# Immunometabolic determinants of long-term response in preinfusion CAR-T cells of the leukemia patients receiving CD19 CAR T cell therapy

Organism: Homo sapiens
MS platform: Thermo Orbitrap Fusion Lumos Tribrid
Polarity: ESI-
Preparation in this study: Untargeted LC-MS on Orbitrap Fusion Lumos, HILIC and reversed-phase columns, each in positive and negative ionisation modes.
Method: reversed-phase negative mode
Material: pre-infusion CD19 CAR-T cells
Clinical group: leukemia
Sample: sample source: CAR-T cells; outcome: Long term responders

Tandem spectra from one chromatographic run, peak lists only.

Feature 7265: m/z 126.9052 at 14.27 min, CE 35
ProductMz abundance
55.0186 2
70.9264 2
80.9166 3
83.0137 2
83.0500 4
126.9046 100

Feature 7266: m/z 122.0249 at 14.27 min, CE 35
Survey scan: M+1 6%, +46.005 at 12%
ProductMz abundance
61.9881 5
66.0346 29
66.0364 6
92.0263 4
94.0295 100
122.0244 83

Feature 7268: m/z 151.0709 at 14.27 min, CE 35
ProductMz abundance
60.9927 3
86.0509 29
88.0666 100
88.9877 6
106.0771 91
109.0406 4
123.0561 4
133.0598 4
151.0702 36

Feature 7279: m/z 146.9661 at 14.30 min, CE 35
ProductMz abundance
56.9430 6
58.9586 18
59.0135 8
61.9880 100
102.9485 17

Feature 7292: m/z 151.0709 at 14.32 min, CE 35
ProductMz abundance
82.0295 4
86.0510 32
88.0667 100
88.9878 7
106.0773 85
107.0500 3
109.0404 4
133.0597 3
151.0704 33

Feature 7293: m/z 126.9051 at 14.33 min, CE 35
ProductMz abundance
55.0186 3
80.9165 2
126.9045 100

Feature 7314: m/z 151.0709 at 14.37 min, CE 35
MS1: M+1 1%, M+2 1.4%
ProductMz abundance
86.0511 39
88.0667 100
88.9878 5
106.0773 83
151.0704 30

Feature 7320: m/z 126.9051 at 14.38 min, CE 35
ProductMz abundance
52.9131 1
71.8955 2
80.9165 3
83.0499 2
117.0999 2
119.1130 2
126.9046 100

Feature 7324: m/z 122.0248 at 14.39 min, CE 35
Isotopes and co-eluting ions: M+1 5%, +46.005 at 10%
ProductMz abundance
61.9882 5
66.0346 21
72.0605 3
82.9260 4
86.0342 4
92.0266 5
94.0294 100
101.9144 3
122.0243 64

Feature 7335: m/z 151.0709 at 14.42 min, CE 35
ProductMz abundance
86.0510 36
88.0667 100
88.9877 4
106.0772 91
109.0405 3
151.0703 27

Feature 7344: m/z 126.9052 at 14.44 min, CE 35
ProductMz abundance
75.8827 2
80.9165 4
81.0956 2
98.0350 2
126.9045 100

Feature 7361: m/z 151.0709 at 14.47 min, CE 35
ProductMz abundance
86.0510 35
88.0667 100
88.9879 6
106.0772 83
133.0599 3
151.0704 33
